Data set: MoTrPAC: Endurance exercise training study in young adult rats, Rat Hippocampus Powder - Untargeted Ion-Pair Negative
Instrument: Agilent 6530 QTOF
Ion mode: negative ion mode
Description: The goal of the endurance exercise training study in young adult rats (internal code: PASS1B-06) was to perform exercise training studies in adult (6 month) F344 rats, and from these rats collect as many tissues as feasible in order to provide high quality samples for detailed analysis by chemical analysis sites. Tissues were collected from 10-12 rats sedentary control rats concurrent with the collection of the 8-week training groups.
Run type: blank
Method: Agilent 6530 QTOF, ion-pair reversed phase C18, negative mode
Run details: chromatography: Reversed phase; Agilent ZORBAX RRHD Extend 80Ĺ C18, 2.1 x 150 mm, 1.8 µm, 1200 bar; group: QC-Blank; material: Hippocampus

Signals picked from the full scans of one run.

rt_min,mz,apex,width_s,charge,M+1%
17.19,962.542,2.1e3,52,-,-
17.19,763.586,1.7e3,13,-,-
17.19,1117.496,1.6e3,34,-,-
17.19,834.644,1.4e3,10,-,-
17.19,722.513,1.0e3,41,-,-
17.19,821.500,1.0e3,9,-,-
17.19,716.592,8.9e2,12,1,63
17.19,784.550,8.6e2,26,-,-
17.20,130.945,1.4e3,4,-,-
17.20,778.581,1.2e3,27,-,-
17.20,745.610,1.1e3,17,-,-
17.20,834.531,1.0e3,20,-,-
17.20,399.324,1.0e3,57,-,-
17.20,618.300,8.6e2,31,-,-
17.20,814.584,8.2e2,16,-,-
17.20,928.612,7.0e2,5,-,-
17.20,905.582,6.9e2,13,-,-
17.22,707.554,1.4e3,9,-,-
17.22,714.629,9.9e2,19,-,-
17.22,746.511,8.1e2,11,-,-
17.22,1028.546,6.9e2,4,-,-
17.24,1048.479,1.0e3,7,-,-
17.24,786.603,7.1e2,13,-,-
17.24,773.591,6.8e2,9,-,-
17.25,889.642,1.1e3,8,-,-
17.25,855.580,1.0e3,12,-,-
17.25,779.585,9.4e2,17,-,-
17.25,769.545,8.3e2,50,-,-
17.25,798.554,8.0e2,5,-,-
17.25,1031.655,7.5e2,25,-,-
17.25,851.571,7.1e2,10,-,-
17.25,683.949,6.6e2,5,-,-
17.27,833.528,1.3e3,11,-,-
17.27,1018.594,1.3e3,21,1,49
17.27,832.659,1.2e3,4,-,-
17.27,496.308,1.1e3,12,-,-
17.27,1032.637,7.3e2,21,-,-
17.27,935.591,7.0e2,11,-,-
17.29,654.594,9.1e2,5,-,-
17.29,392.976,8.5e2,60,-,-
